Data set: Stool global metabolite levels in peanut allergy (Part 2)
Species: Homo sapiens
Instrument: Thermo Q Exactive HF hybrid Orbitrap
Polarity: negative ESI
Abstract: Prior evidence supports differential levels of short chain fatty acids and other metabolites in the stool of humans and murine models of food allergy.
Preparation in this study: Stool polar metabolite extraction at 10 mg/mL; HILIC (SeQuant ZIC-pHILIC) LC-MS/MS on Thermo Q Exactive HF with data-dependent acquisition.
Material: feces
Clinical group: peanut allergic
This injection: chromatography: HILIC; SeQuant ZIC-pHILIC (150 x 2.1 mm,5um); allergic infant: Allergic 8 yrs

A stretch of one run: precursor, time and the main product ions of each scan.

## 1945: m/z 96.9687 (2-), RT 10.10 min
m/z = 107.8810,106.4929,91.8650,91.7164,91.7103,87.4797,87.4540,83.6617,83.5894,83.5474,79.9278,79.8796,78.9656,78.9580,77.9460,76.9685,76.3017,70.3079,64.4179,62.9805,61.9941,61.5847,60.9920
int = 8.3,5.3,5.7,6.5,7.3,6.7,6.3,8.0,6.5,9.6,8.0,9.0,100.0,18.1,7.4,28.5,6.6,5.4,6.8,4.7,4.7,5.2,79.4

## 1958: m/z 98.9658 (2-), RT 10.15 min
m/z = 107.8751,101.4048,96.2940,89.8491,87.8272,87.5804,83.7746,78.9647,77.9403,73.4527,71.6289,70.2549,60.9921,58.9346
int = 16.9,14.1,12.8,14.2,11.9,12.9,13.9,15.3,13.5,11.7,11.4,9.6,100.0,13.0

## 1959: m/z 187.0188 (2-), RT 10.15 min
m/z = 185.0627,156.1385,133.8675,125.9492,121.7808,101.5427,96.8663,88.3221,86.3587,84.2654,80.5960,77.2406,77.1976,77.1564,77.1440,64.4120,62.0403,58.9350,58.9140,54.1248
int = 80.1,83.4,88.3,67.9,76.0,98.6,72.3,74.0,94.9,82.5,77.2,97.7,74.2,100.0,87.3,79.2,62.4,76.8,59.5,86.6

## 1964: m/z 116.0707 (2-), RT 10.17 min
m/z = 134.0165,116.0708,107.7680,84.5650,84.5198,77.3504,77.3162,77.3113,74.4349,74.1321,74.0582,73.8513,71.0246,71.0056,70.9434,68.1379,65.2703,64.2334,62.3342,58.5808,54.1273,52.8587
int = 2.3,100.0,1.9,1.6,2.0,2.3,1.7,2.0,1.7,1.4,1.7,1.5,1.7,1.7,1.3,1.7,1.3,1.6,1.3,1.3,1.7,1.4

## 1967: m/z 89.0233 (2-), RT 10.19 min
m/z = 107.8820,101.6041,101.1194,92.3995,89.0234,87.0077,86.3654,80.4161,76.9015,76.8961,76.8797,76.8744,73.7279,73.7180,72.9921,71.0128,70.6979,70.6246,70.5813,64.0559,59.0127,54.1292,52.8033
int = 1.7,0.9,0.8,1.0,100.0,1.5,1.0,1.2,1.1,1.2,1.6,1.1,0.9,0.9,0.9,8.6,1.3,1.3,1.1,0.9,16.7,0.9,1.0

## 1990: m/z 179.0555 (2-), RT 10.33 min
m/z = 179.0557,161.0449,156.3183,135.0442,134.0223,131.0341,113.0234,101.0231,97.0284,97.0032,89.0234,86.3644,85.0284,84.4533,83.0127,77.9443,77.2745,77.2696,75.0076,72.9917,71.0129,59.0127,57.0333
int = 100.0,41.2,2.1,5.5,2.2,10.7,4.6,5.8,4.1,6.6,23.3,1.9,10.6,2.0,2.5,2.0,2.2,2.6,2.2,2.0,33.0,46.3,2.5

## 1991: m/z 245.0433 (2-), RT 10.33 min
m/z = 245.0460,227.1038,209.0668,201.1241,183.1135,157.1340,128.0344,119.0341,116.0708,101.0235,89.0232,59.0127
int = 8.0,54.9,10.5,21.3,18.7,9.9,27.6,24.2,100.0,18.3,7.4,10.6

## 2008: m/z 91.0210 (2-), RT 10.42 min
m/z = 93.0003,91.0211,75.9612,74.9897,59.9662,59.0126
int = 73.7,15.7,5.5,100.0,10.2,4.8

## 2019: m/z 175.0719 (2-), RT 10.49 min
m/z = 175.0737,131.0454,113.0343,113.0229,87.0554,87.0078,85.0397,83.0237,74.0237,73.0285
int = 18.0,100.0,6.8,4.2,21.4,14.6,9.1,5.9,33.1,8.1

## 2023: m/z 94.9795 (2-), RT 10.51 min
m/z = 94.9797,76.9690
int = 39.0,100.0

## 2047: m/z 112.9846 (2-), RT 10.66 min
m/z = 112.9846,85.0284,68.9947
int = 6.7,16.4,100.0

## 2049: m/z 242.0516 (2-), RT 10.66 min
m/z = 61.9873
int = 100.0

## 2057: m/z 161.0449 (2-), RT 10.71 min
m/z = 161.0452,131.0447,131.0338,113.0235,101.0233,99.0438,95.0128,89.0232,87.0078,85.0285,73.0286,71.0488,71.0128,59.0128,57.0333
int = 34.6,4.7,4.9,74.7,4.6,8.8,31.5,4.9,27.3,55.5,16.7,9.1,100.0,19.0,4.3

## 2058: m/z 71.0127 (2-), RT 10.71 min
m/z = 87.8367,83.9778,83.9084,83.7797,83.7734,83.6884,83.5919,80.2205,80.0096,77.9386,76.7913,76.7660,76.5335,71.0127,67.5725,67.3774,61.9596,57.4667,54.1237
int = 4.8,3.9,5.7,4.4,4.9,4.1,5.2,7.5,6.1,7.4,5.7,5.1,5.8,100.0,5.4,4.7,4.0,3.7,4.6

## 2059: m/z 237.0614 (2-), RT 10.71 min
m/z = 237.0635,177.0400,161.0449,159.0291,147.0293,139.0390,129.0185,127.0388,117.0183,99.0077,87.0080,85.0284,73.0282,72.9920,71.0126
int = 26.1,7.4,6.0,5.5,92.9,10.9,100.0,10.3,24.0,22.1,10.9,22.4,6.3,28.4,9.5

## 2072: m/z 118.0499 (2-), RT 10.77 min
m/z = 118.0501,74.0237,72.0081
int = 35.9,100.0,67.3

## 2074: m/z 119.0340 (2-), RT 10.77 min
m/z = 134.0748,132.4864,121.7733,107.8665,101.1364,86.3541,77.7643,75.0268,74.0235,73.3618,73.0111,72.0079,71.0126,64.4370,64.4082,59.0128,56.1024,54.7783,50.0223
int = 9.0,5.9,8.0,6.8,6.6,9.0,6.2,9.2,21.7,4.9,8.5,5.7,34.4,5.5,5.4,100.0,5.2,5.7,4.9

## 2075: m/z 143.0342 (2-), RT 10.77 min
m/z = 156.3372,143.0341,125.4061,125.0231,107.8710,106.7792,101.0233,96.2166,91.8710,87.7739,87.0072,86.3549,85.0285,83.9116,83.8834,83.8787,83.7990,80.2540,80.1912,80.1724,76.7706,76.7417,76.6385,76.5757,73.5662,71.0123,69.0331,59.0126
int = 14.5,55.5,14.3,20.9,17.9,15.0,20.3,15.3,14.7,13.7,52.9,17.4,100.0,23.3,17.9,19.8,13.6,15.8,18.0,16.0,17.2,17.1,15.7,15.0,15.0,75.5,24.5,18.2

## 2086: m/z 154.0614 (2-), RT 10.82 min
m/z = 154.0616,137.0349,136.0509,110.0714,109.0397,108.0558,93.0448,81.0447,80.0370,72.0081,67.0291,66.0339
int = 100.0,23.3,4.9,7.7,2.4,3.8,29.2,5.3,4.7,3.9,3.8,1.6

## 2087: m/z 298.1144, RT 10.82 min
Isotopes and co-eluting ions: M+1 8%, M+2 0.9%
m/z = 118.0501,74.0237,72.0080
int = 100.0,11.2,6.6

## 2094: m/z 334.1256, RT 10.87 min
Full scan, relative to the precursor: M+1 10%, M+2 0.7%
m/z = 154.0616,93.0449
int = 100.0,10.5

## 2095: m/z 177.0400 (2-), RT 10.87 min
m/z = 177.0396,159.0293,147.0285,129.0185,117.0178,99.0076,97.0285,87.0440,85.0285,72.9921,69.0332
int = 14.0,60.0,9.5,54.3,6.9,16.4,41.6,5.8,100.0,65.6,6.2

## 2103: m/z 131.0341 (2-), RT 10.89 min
m/z = 142.2721,134.1554,126.8245,119.9612,118.5797,113.0235,107.8725,87.0559,87.0438,85.0285,84.9305,84.8293,84.8237,83.2060,77.4772,74.3719,74.0235,73.0280,71.2051,71.0122,66.5829,59.0125,58.9321,57.0332,54.1264,54.1236
int = 12.2,13.9,12.9,12.3,12.1,47.5,17.5,15.8,27.1,100.0,14.5,13.9,13.2,13.8,12.3,12.5,15.0,28.9,12.3,11.7,10.6,15.3,15.6,12.5,11.8,15.6

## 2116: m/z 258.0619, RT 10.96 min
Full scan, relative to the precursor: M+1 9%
m/z = 240.0517,196.0613,110.0238
int = 4.5,56.5,100.0

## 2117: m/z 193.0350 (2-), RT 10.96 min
m/z = 193.0352,175.0233,163.0230,157.0132,131.0341,129.0179,113.0235,103.0026,101.0236,89.0234,85.0284,73.0284,72.9921,71.0128,59.0128
int = 46.4,5.2,5.0,4.3,30.3,5.2,100.0,28.4,36.9,27.0,39.9,31.4,95.5,44.8,80.0

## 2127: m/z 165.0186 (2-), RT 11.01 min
m/z = 165.0192,147.0291,129.0185,121.0286,75.0077,59.0128
int = 16.0,8.1,11.5,100.0,52.4,5.8

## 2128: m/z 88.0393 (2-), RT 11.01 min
m/z = 107.8807,104.0699,96.4552,96.2279,96.2216,88.0394,83.8728,83.8286,83.8066,83.7215,83.6960,79.9828,76.7596,76.6072,64.4158,60.1158
int = 1.0,1.0,0.9,1.0,1.2,100.0,1.0,0.9,1.2,1.0,0.8,0.9,1.0,1.0,1.0,0.9

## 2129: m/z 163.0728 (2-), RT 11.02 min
m/z = 163.0730,145.0622,145.0492,118.0793,116.0638,116.0505,101.0232,100.0557,87.0522,86.0443,75.0118,72.0331
int = 100.0,4.3,17.4,5.6,2.9,1.9,2.0,25.8,4.8,3.3,4.0,2.4

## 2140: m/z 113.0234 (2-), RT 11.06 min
m/z = 113.0235,85.0285,84.0203,68.9947,57.0336,55.0177
int = 17.6,73.7,7.8,100.0,13.8,6.5

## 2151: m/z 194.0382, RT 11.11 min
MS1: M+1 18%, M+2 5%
m/z = 194.0382,176.0270,164.0273,158.0163,150.0550,132.0372,130.0219,114.0268,113.0234,104.0059,103.0029,102.0266,101.0233,90.0265,89.0231,86.0318,85.0286,74.0317,73.9954,73.0285,72.9920,72.0162,71.0128,60.0161,59.0128
int = 54.2,8.9,4.9,13.0,14.5,26.5,5.0,100.0,25.7,15.6,19.7,32.5,16.8,14.8,14.5,28.0,15.2,19.3,41.4,17.5,78.1,24.8,29.8,36.4,67.4
